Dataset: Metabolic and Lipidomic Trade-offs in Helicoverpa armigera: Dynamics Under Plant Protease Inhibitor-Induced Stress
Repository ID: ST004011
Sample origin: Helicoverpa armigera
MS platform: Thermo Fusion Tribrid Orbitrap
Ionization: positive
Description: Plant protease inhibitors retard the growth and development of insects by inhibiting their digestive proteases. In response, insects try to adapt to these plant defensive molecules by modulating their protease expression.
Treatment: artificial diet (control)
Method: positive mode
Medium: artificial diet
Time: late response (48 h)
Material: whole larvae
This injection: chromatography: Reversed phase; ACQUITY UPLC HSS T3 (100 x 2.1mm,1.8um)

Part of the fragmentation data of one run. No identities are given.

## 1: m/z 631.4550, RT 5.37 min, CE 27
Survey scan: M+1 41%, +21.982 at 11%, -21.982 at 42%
Product m/z | intensity %
--- | ---
79.985 | 1
80.019 | 1
88.019 | 1
89.021 | 2
131.910 | 1
158.986 | 1
310.337 | 2
319.222 | 5
335.217 | 6
337.233 | 2
353.227 | 12
408.958 | 2
408.985 | 2
487.277 | 2
541.276 | 2
563.345 | 19
613.439 | 7
631.450 | 100

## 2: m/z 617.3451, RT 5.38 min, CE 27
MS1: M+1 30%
Product m/z | intensity %
--- | ---
89.060 | 15
92.007 | 13
95.028 | 16
95.032 | 15
125.951 | 14
133.085 | 19
139.826 | 15
181.881 | 14
409.423 | 15
611.975 | 15
617.340 | 100

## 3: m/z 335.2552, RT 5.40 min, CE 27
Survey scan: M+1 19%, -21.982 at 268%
Product m/z | intensity %
--- | ---
84.080 | 4
92.007 | 2
197.230 | 2
240.130 | 2
270.000 | 2
298.941 | 2
335.253 | 100

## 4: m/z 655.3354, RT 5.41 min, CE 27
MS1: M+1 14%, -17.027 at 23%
Product m/z | intensity %
--- | ---
115.103 | 3
148.824 | 5
148.833 | 5
148.844 | 9
148.855 | 4
148.866 | 4
253.173 | 3
259.167 | 3
337.175 | 24
357.201 | 6
359.214 | 3
393.082 | 3
525.176 | 10
526.181 | 19
581.240 | 18
582.242 | 100
638.304 | 83
649.200 | 3

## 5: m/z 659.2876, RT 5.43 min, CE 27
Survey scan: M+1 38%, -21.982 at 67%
Product m/z | intensity %
--- | ---
77.953 | 2
83.871 | 2
89.059 | 10
133.085 | 9
177.111 | 4
328.832 | 15
358.126 | 2
408.152 | 3
541.348 | 3
581.122 | 3
601.366 | 3
614.239 | 2
641.436 | 4
659.283 | 100

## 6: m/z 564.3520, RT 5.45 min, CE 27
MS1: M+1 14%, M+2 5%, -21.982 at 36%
Product m/z | intensity %
--- | ---
89.059 | 1
133.085 | 1
241.271 | 1
407.866 | 1
434.285 | 1
490.272 | 1
546.337 | 1
564.348 | 100

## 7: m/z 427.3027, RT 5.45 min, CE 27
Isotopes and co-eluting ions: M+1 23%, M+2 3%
Product m/z | intensity %
--- | ---
133.085 | 1
165.090 | 5
247.284 | 1
324.324 | 1
409.344 | 1
413.877 | 1
427.300 | 100

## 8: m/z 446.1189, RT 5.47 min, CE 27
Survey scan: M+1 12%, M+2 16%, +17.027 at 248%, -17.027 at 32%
Product m/z | intensity %
--- | ---
91.057 | 26
133.085 | 6
149.044 | 22
150.043 | 4
167.054 | 22
168.054 | 5
223.062 | 4
225.041 | 7
226.042 | 5
269.169 | 4
302.358 | 4
312.325 | 5
325.985 | 8
342.015 | 23
343.995 | 10
359.026 | 39
360.027 | 100
405.434 | 5

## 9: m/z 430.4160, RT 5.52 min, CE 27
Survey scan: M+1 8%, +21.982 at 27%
Product m/z | intensity %
--- | ---
85.028 | 2
90.976 | 3
102.091 | 1
158.963 | 5
200.200 | 20
201.203 | 24
202.206 | 11
219.213 | 1
226.950 | 3
255.230 | 7
256.233 | 21
257.236 | 20
311.293 | 1
386.349 | 1
402.346 | 1
408.930 | 1
408.964 | 1
430.413 | 100

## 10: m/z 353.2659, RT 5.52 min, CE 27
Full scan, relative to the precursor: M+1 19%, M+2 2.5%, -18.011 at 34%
Product m/z | intensity %
--- | ---
78.958 | 1
80.947 | 4
81.069 | 1
90.976 | 3
140.883 | 1
180.206 | 1
183.147 | 1
209.116 | 6
225.137 | 1
237.110 | 9
255.121 | 1
292.070 | 1
342.697 | 1
353.264 | 100

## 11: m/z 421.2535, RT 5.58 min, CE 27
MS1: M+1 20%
Product m/z | intensity %
--- | ---
80.947 | 6
90.976 | 50
97.025 | 3
158.963 | 4
290.049 | 2
301.210 | 3
353.238 | 2
353.264 | 100
353.289 | 3

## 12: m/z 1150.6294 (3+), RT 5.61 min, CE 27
Product m/z | intensity %
--- | ---
77.141 | 41
88.503 | 40
106.239 | 39
124.888 | 47
173.496 | 100
173.505 | 74
175.166 | 39
195.702 | 44
200.537 | 49
345.705 | 46
396.564 | 46
409.279 | 67
667.553 | 47
1019.105 | 43
1108.063 | 50
1192.974 | 57
1239.258 | 55
1878.115 | 53
